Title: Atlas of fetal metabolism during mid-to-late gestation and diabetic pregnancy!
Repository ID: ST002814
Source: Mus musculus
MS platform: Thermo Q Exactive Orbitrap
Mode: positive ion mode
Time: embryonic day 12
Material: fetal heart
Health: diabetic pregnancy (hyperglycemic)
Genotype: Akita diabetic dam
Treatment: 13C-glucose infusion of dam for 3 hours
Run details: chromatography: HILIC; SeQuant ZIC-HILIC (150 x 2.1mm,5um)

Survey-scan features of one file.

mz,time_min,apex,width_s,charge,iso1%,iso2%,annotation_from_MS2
590.3585,1.36,1.8e6,12,1,37,-,
518.3374,1.36,7.4e5,15,-,-,-,
509.2775,1.36,7.0e5,20,-,-,-,
532.3531,1.36,4.6e5,12,-,-,-,
504.3221,1.41,1.5e8,17,1,32,5,
487.2951,1.41,4.4e6,17,1,31,5,
637.3017,1.41,2.6e6,17,1,31,-,
973.5838,1.41,1.6e6,14,1,71,25,
672.3400,1.41,1.5e6,17,1,38,-,
990.6105,1.41,1.2e6,11,1,60,-,
290.1882,1.41,9.6e5,11,3,55,-,
334.7284,1.41,8.7e5,14,-,-,-,
334.4776,1.41,8.6e5,11,-,-,-,
434.7784,1.41,7.8e5,25,2,44,-,
72.8142,1.41,7.1e5,14,-,-,-,
362.9855,1.41,6.7e5,17,-,-,-,
384.5806,1.41,5.4e5,11,3,73,-,
363.2365,1.41,5.1e5,17,-,-,-,
350.2056,1.41,5.1e5,14,2,53,-,
292.4418,1.41,4.0e5,11,-,-,-,
126.0790,1.41,2.8e5,14,-,-,-,
654.3296,1.46,3.6e7,17,1,35,7,
638.3347,1.46,1.3e7,14,1,36,8,
256.8496,1.46,3.5e6,14,3,34,-,
351.2419,1.46,2.2e6,14,3,54,-,
72.7027,1.46,2.1e6,11,-,-,-,
389.2524,1.46,1.9e6,17,3,66,-,
621.3076,1.46,1.8e6,17,1,36,-,
801.5496,1.46,1.8e6,11,1,47,-,
294.8600,1.46,1.7e6,14,3,53,-,
832.5818,1.46,1.6e6,25,1,50,-,
441.7862,1.46,1.6e6,19,2,52,-,
628.1929,1.46,1.3e6,14,1,56,30,
702.2109,1.46,1.1e6,14,1,66,43,
263.6835,1.46,1.0e6,11,-,-,-,
506.2531,1.46,8.1e5,19,-,-,-,
445.6346,1.46,8.1e5,17,3,63,-,
680.4779,1.46,7.5e5,14,1,42,-,
70.9255,1.46,7.3e5,14,-,-,-,
776.2292,1.46,7.2e5,14,-,-,-,
583.3759,1.46,7.2e5,14,-,-,-,
527.3353,1.46,6.4e5,17,-,-,-,
777.2305,1.46,5.9e5,19,1,73,-,
540.4244,1.46,5.8e5,14,-,-,-,
854.5674,1.46,4.8e5,14,-,-,-,
764.5166,1.46,4.7e5,14,1,60,-,
724.5260,1.46,4.7e5,17,1,59,-,
790.5348,1.46,4.4e5,17,-,-,-,
740.5194,1.46,4.3e5,25,-,-,-,
876.5583,1.46,3.9e5,22,-,-,-,
612.1612,1.46,3.5e5,11,-,-,-,
491.7939,1.46,2.7e5,22,-,-,-,
576.3683,1.46,2.7e5,11,-,-,-,
502.3146,1.50,4.1e7,22,1,33,-,
768.5660,1.50,8.4e6,19,1,53,15,
782.5669,1.50,7.2e6,25,1,46,-,
485.2879,1.50,6.5e6,22,1,33,-,
918.5739,1.50,4.6e6,16,1,54,21,
384.7706,1.50,4.2e6,16,2,44,-,
806.5665,1.50,4.1e6,22,1,56,-,
784.5832,1.50,3.6e6,27,1,46,-,
808.5815,1.50,3.4e6,22,1,53,-,
902.5777,1.50,3.2e6,19,1,51,39,
300.1976,1.50,2.2e6,25,2,38,-,
916.5578,1.50,2.0e6,19,1,53,-,
756.5509,1.50,1.9e6,22,-,-,-,
730.5354,1.50,1.3e6,19,1,46,-,
293.1897,1.50,1.3e6,25,2,49,-,
900.5629,1.50,1.3e6,19,1,53,-,
780.5513,1.50,1.2e6,25,1,47,-,
830.5667,1.50,1.1e6,22,1,58,-,
834.5965,1.50,1.1e6,22,1,57,-,
338.3403,1.50,1.0e6,22,-,-,-,
583.8766,1.50,9.1e5,16,-,-,-,
526.3594,1.50,8.3e5,19,2,72,-,
554.1742,1.50,7.1e5,17,-,-,-,
419.3141,1.50,6.5e5,25,-,-,-,
599.3882,1.50,6.1e5,19,-,-,-,
544.3613,1.50,6.0e5,19,-,-,-,
754.5356,1.50,5.1e5,25,-,-,-,
750.5401,1.50,4.5e5,25,-,-,-,
532.3829,1.50,4.5e5,16,-,-,-,
467.2777,1.50,4.5e5,25,-,-,-,
336.9008,1.50,4.5e5,14,-,-,-,
678.4763,1.50,4.4e5,30,-,-,-,
85.3956,1.50,4.3e5,19,-,-,-,
531.4062,1.50,4.1e5,11,-,-,-,
86.9512,1.50,3.8e5,22,-,-,-,
576.4088,1.50,3.4e5,16,-,-,-,
383.7628,1.50,3.2e5,14,-,-,-,
323.3045,1.50,3.2e5,25,-,-,-,
483.6452,1.50,3.2e5,17,3,114,-,
758.5666,1.55,6.2e6,25,1,45,-,PC 34:2; C42H80NO8P [M+H]+
766.5516,1.55,4.7e6,19,1,51,-,
466.1738,1.55,3.3e6,22,1,25,-,
732.5510,1.55,3.3e6,25,1,54,13,
760.5813,1.55,3.0e6,25,1,42,16,
591.5801,1.55,2.4e6,22,1,47,-,
810.5968,1.55,2.4e6,22,1,54,18,PC 38:4; C46H84NO8P [M+H]+
280.2100,1.55,2.1e6,30,1,18,-,
452.3201,1.55,2.0e6,22,1,24,-,
786.5972,1.55,1.8e6,25,1,53,18,
450.3773,1.55,1.3e6,25,1,29,-,
468.1899,1.55,1.3e6,22,1,26,-,
299.2571,1.55,1.1e6,22,-,-,-,
280.3179,1.55,1.1e6,27,-,-,-,
282.3339,1.55,1.0e6,27,-,-,-,
271.2258,1.55,8.1e5,16,-,-,-,
280.3863,1.55,8.0e5,27,-,-,-,
563.5027,1.55,8.0e5,16,-,-,-,
619.6111,1.55,6.6e5,22,1,56,-,
416.2265,1.55,6.1e5,19,-,-,-,
563.4017,1.55,5.9e5,24,-,-,-,
522.2474,1.55,5.9e5,16,-,-,-,
379.2464,1.55,5.9e5,22,-,-,-,
634.4504,1.55,5.8e5,22,-,-,-,
500.3774,1.55,5.6e5,19,-,-,-,
288.2523,1.55,5.3e5,30,-,-,-,
488.3564,1.55,5.2e5,22,-,-,-,
399.2494,1.55,5.0e5,19,-,-,-,
435.3929,1.55,4.9e5,30,-,-,-,
804.5508,1.55,4.9e5,27,-,-,-,
212.2001,1.55,4.8e5,27,-,-,-,
546.3987,1.55,4.6e5,16,-,-,-,
326.3041,1.55,4.6e5,16,-,-,-,
355.2830,1.55,4.3e5,19,-,-,-,
337.1997,1.55,4.3e5,27,-,-,-,
722.5032,1.55,4.3e5,19,-,-,-,
282.2429,1.55,4.0e5,30,-,-,-,
590.4245,1.55,3.9e5,33,-,-,-,
558.4194,1.55,3.8e5,16,-,-,-,
84.2845,1.55,3.5e5,19,-,-,-,
286.2731,1.55,3.5e5,22,-,-,-,
149.1320,1.55,3.4e5,27,-,-,-,
391.2827,1.55,3.2e5,27,-,-,-,
280.3043,1.55,2.8e5,11,-,-,-,
140.8855,1.55,2.8e5,22,-,-,-,
489.2263,1.55,2.6e5,17,-,-,-,
135.1164,1.55,2.6e5,22,-,-,-,
282.2779,1.59,4.1e8,27,1,20,2,
563.5489,1.59,1.6e8,24,1,39,8,
561.5334,1.59,1.2e8,24,1,39,-,
297.2888,1.59,4.0e7,27,1,19,2,C18H37N2O+
559.5178,1.59,2.8e7,24,1,35,-,
299.3044,1.59,2.0e7,27,1,19,2,C18H39N2O+
263.2360,1.59,1.4e7,27,1,19,-,C18H31O+
310.3092,1.59,2.6e6,27,1,22,-,
280.2786,1.59,2.4e6,24,-,-,-,
265.2517,1.59,2.3e6,27,1,24,-,
245.2255,1.59,2.3e6,27,1,19,-,
485.3568,1.59,1.5e6,19,1,40,-,
284.2935,1.59,1.4e6,30,1,27,-,
280.2754,1.59,1.4e6,14,-,-,-,
390.3199,1.59,1.3e6,25,-,-,-,
280.1395,1.59,1.2e6,27,-,-,-,
198.1846,1.59,1.1e6,30,-,-,-,
589.5641,1.59,1.1e6,22,1,48,-,
451.1626,1.59,9.0e5,14,-,-,-,
392.3144,1.59,7.4e5,22,-,-,-,
362.7576,1.59,7.1e5,24,-,-,-,
247.2411,1.59,6.7e5,27,-,-,-,
83.0850,1.59,6.7e5,24,-,-,-,
280.2324,1.59,6.6e5,19,-,-,-,
280.2876,1.59,6.4e5,30,-,-,-,
444.3305,1.59,6.3e5,22,-,-,-,
418.2420,1.59,6.1e5,16,-,-,-,
422.3461,1.59,5.8e5,19,-,-,-,
585.3731,1.59,5.8e5,19,-,-,-,
279.1581,1.59,5.4e5,30,-,-,-,
704.5196,1.59,5.3e5,25,-,-,-,
286.2364,1.59,5.0e5,24,-,-,-,
91.2857,1.59,5.0e5,19,-,-,-,
375.3092,1.59,4.5e5,27,-,-,-,
617.5959,1.59,4.5e5,14,-,-,-,
440.3204,1.59,4.5e5,16,-,-,-,
730.4174,1.59,4.4e5,16,-,-,-,
281.2461,1.59,4.3e5,24,-,-,-,
362.2886,1.59,3.6e5,16,-,-,-,
701.5564,1.59,3.6e5,19,-,-,-,
310.2571,1.59,3.5e5,13,-,-,-,
392.3355,1.59,3.5e5,22,-,-,-,
95.0846,1.59,3.4e5,19,-,-,-,
285.2045,1.59,3.2e5,11,-,-,-,
118.0649,1.59,3.2e5,35,-,-,-,
426.3417,1.59,3.1e5,22,-,-,-,
128.1066,1.59,3.1e5,33,-,-,-,
140.3817,1.59,2.9e5,16,-,-,-,
280.2624,1.64,4.1e8,27,1,19,1,
404.2054,1.64,8.5e7,22,1,24,3,C22H30NO6+
387.1789,1.64,2.5e7,22,1,23,4,
256.2625,1.64,2.2e7,27,1,16,1,Palmitamide; C16H33NO [M+H]+
298.2729,1.64,2.1e7,24,1,20,2,
537.5336,1.64,2.1e7,24,1,38,8,C34H69N2O2+
243.1821,1.64,9.2e6,24,2,27,-,
535.5179,1.64,8.2e6,22,1,37,-,
387.1915,1.64,4.4e6,24,1,20,23,
282.3295,1.64,2.1e6,19,1,18,-,
384.2941,1.64,1.4e6,16,-,-,-,
282.2306,1.64,1.2e6,27,-,-,-,
295.2733,1.64,1.0e6,24,-,-,-,
